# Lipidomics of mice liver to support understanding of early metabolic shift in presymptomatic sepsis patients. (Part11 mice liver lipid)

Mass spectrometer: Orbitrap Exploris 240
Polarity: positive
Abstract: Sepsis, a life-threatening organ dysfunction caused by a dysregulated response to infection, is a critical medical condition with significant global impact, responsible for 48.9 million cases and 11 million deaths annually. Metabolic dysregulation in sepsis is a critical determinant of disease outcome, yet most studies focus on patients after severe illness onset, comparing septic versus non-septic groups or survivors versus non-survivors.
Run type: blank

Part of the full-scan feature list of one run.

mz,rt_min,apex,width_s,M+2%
536.166,20.73,5.8e4,30,-
237.083,20.73,5.6e4,39,-
757.557,20.74,9.6e4,11,-
856.970,20.74,5.7e4,5,-
1100.812,20.74,4.9e4,15,-
1048.803,20.74,4.7e4,9,-
1034.678,20.75,1.3e5,246,-
410.856,20.75,1.1e5,75,-
578.437,20.75,7.6e4,35,-
809.591,20.75,7.2e4,5,-
436.399,20.75,6.2e4,20,-
699.799,20.75,6.1e4,11,-
779.577,20.76,1.0e5,10,-
702.537,20.76,8.7e4,59,-
718.530,20.76,8.5e4,14,-
691.506,20.76,7.0e4,20,-
604.456,20.76,6.7e4,14,-
610.625,20.76,6.5e4,47,-
742.673,20.76,6.0e4,6,-
978.707,20.76,5.7e4,7,-
529.414,20.76,5.5e4,10,-
806.591,20.77,9.1e4,14,-
329.005,20.77,8.0e4,122,-
788.577,20.77,7.7e4,26,-
956.707,20.77,6.8e4,15,-
436.261,20.77,6.0e4,4,-
464.431,20.77,5.6e4,28,-
726.533,20.78,8.1e4,12,-
992.741,20.80,1.4e5,253,-
797.928,20.80,1.2e5,12,-
984.727,20.80,1.1e5,46,-
688.520,20.80,8.8e4,22,-
609.380,20.80,8.4e4,12,-
573.359,20.80,6.6e4,16,-
920.667,20.80,5.7e4,4,-
811.105,20.81,1.7e5,35,-
740.556,20.81,1.2e5,13,-
765.573,20.81,7.5e4,45,-
1076.763,20.81,7.1e4,12,-
755.553,20.81,5.9e4,9,-
553.459,20.81,5.7e4,25,-
1159.357,20.81,5.6e4,12,-
661.495,20.82,9.3e4,16,-
895.000,20.82,8.2e4,14,-
229.180,20.82,6.6e4,39,-
309.227,20.82,6.0e4,22,-
777.236,20.82,5.6e4,7,-
541.450,20.82,5.4e4,17,-
587.868,20.82,5.3e4,17,-
614.409,20.82,5.0e4,6,-
838.611,20.82,4.6e4,5,-
573.441,20.82,4.5e4,6,-
760.550,20.83,9.1e4,14,-
731.036,20.83,8.4e4,6,-
898.668,20.83,7.6e4,13,-
624.138,20.83,7.0e4,10,-
685.204,20.83,6.7e4,24,-
659.481,20.83,6.5e4,7,-
297.204,20.83,4.6e4,5,-
745.548,20.84,1.3e5,16,-
914.347,20.84,8.4e4,72,-
824.603,20.84,7.8e4,3,-
379.917,20.84,7.6e4,117,-
412.853,20.84,6.6e4,104,-
578.938,20.84,6.5e4,12,-
298.347,20.84,5.4e4,19,-
927.189,20.85,1.1e5,170,-
682.514,20.85,7.9e4,8,-
815.596,20.85,7.6e4,19,-
804.087,20.85,6.9e4,9,-
549.917,20.85,5.7e4,9,-
595.372,20.85,5.5e4,13,-
565.567,20.85,5.1e4,10,-
643.151,20.86,8.4e4,65,-
762.561,20.86,7.6e4,11,-
743.545,20.86,7.4e4,4,-
585.109,20.86,6.9e4,5,-
674.504,20.86,6.9e4,32,-
559.425,20.86,6.7e4,4,-
795.583,20.86,6.5e4,4,-
909.555,20.86,5.8e4,12,-
352.246,20.86,4.9e4,11,-
492.405,20.86,4.8e4,19,-
636.479,20.87,1.2e5,32,-
573.852,20.87,7.4e4,107,-
784.243,20.87,6.8e4,5,-
756.555,20.87,6.4e4,5,-
322.210,20.87,5.4e4,40,-
894.662,20.87,5.2e4,6,-
609.881,20.87,4.9e4,15,-
765.060,20.87,4.6e4,6,-
837.293,20.88,6.5e4,9,-
1101.815,20.88,6.3e4,10,-
972.723,20.88,6.1e4,10,-
833.606,20.88,5.8e4,7,-
693.509,20.88,5.4e4,10,-
830.611,20.88,5.0e4,5,-
614.450,20.88,4.9e4,5,-
584.359,20.88,4.7e4,8,-
259.916,20.88,4.7e4,7,-
893.545,20.89,8.7e4,230,-
705.520,20.89,8.4e4,7,-
469.393,20.89,6.3e4,60,-
534.283,20.89,5.9e4,11,-
327.008,20.89,5.8e4,12,-
775.067,20.89,4.9e4,5,-
914.675,20.90,7.9e4,3,-
1130.336,20.90,6.6e4,5,-
469.296,20.90,5.6e4,12,-
981.597,20.90,5.0e4,5,-
585.444,20.92,9.0e4,14,-
521.830,20.92,5.7e4,9,-
485.388,20.92,5.5e4,12,-
1041.633,20.92,4.9e4,12,-
494.441,20.92,4.8e4,11,-
551.345,20.93,7.5e4,7,-
220.003,20.93,6.4e4,17,-
869.647,20.93,6.1e4,3,-
251.047,20.93,5.7e4,20,-
953.041,20.93,5.2e4,11,-
614.409,20.93,4.6e4,5,-
817.943,20.94,1.0e5,9,-
546.831,20.94,7.8e4,112,-
624.236,20.94,5.0e4,4,-
491.309,20.94,4.7e4,12,-
345.898,20.95,1.8e5,155,-
277.910,20.95,1.7e5,181,-
513.322,20.95,7.9e4,24,-
609.381,20.95,7.1e4,10,-
436.859,20.95,6.6e4,15,-
404.388,20.95,5.6e4,5,-
603.453,20.95,5.5e4,9,-
732.446,20.95,5.0e4,5,-
275.147,20.95,4.6e4,13,-
447.904,20.96,1.4e5,106,-
413.885,20.96,8.7e4,72,-
608.385,20.96,7.0e4,26,-
876.532,20.96,6.7e4,17,-
983.715,20.96,6.6e4,7,-
516.374,20.96,4.5e4,3,-
631.393,20.97,8.1e4,52,-
641.837,20.97,7.1e4,82,-
682.806,20.97,6.4e4,9,-
557.348,20.97,6.0e4,20,-
480.841,20.97,5.3e4,5,-
548.828,20.97,5.0e4,5,-
777.811,20.97,4.9e4,5,-
342.869,20.97,4.7e4,5,-
439.024,20.97,4.7e4,6,-
745.456,20.97,4.5e4,5,-
515.892,20.98,1.2e5,75,-
422.882,20.98,1.0e5,6,-
651.866,20.98,9.5e4,7,-
481.872,20.98,8.9e4,22,-
583.879,20.98,8.4e4,93,-
719.853,20.98,8.2e4,20,-
626.845,20.98,8.2e4,7,-
549.860,20.98,7.7e4,16,-
750.793,20.98,7.4e4,9,-
558.857,20.98,7.0e4,27,-
311.929,20.98,6.2e4,16,-
398.890,20.98,6.1e4,7,-
787.839,20.98,5.8e4,7,-
601.375,20.98,5.2e4,13,-
490.918,20.98,4.8e4,3,-
818.781,20.98,4.7e4,7,-
692.835,20.99,1.8e5,7,-
332.331,20.99,1.6e5,77,-
896.796,20.99,1.1e5,6,-
261.131,20.99,9.9e4,12,-
284.331,20.99,9.3e4,18,-
964.784,20.99,8.0e4,6,-
490.870,20.99,7.8e4,9,-
701.409,20.99,7.8e4,14,-
312.362,20.99,7.7e4,104,-
670.840,20.99,7.2e4,6,-
534.865,20.99,6.5e4,4,-
262.916,20.99,5.3e4,8,-
346.009,21.00,1.8e5,10,-
569.434,21.00,1.5e5,89,-
760.822,21.00,1.3e5,8,-
310.009,21.00,1.1e5,4,-
828.809,21.00,1.1e5,5,-
204.957,21.00,9.8e4,8,-
273.167,21.00,8.3e4,18,-
806.815,21.00,7.5e4,5,-
621.842,21.00,7.5e4,4,-
281.905,21.00,7.2e4,3,-
466.878,21.00,6.6e4,6,-
553.854,21.00,6.6e4,5,-
602.853,21.00,6.4e4,6,-
389.973,21.00,5.5e4,10,-
652.412,21.00,5.3e4,9,-
689.828,21.00,5.2e4,4,-
579.362,21.00,4.9e4,8,-
340.932,21.01,1.8e5,7,-
279.179,21.01,1.2e5,7,-
762.821,21.01,7.1e4,13,-
757.814,21.01,6.4e4,3,-
780.807,21.01,6.2e4,5,-
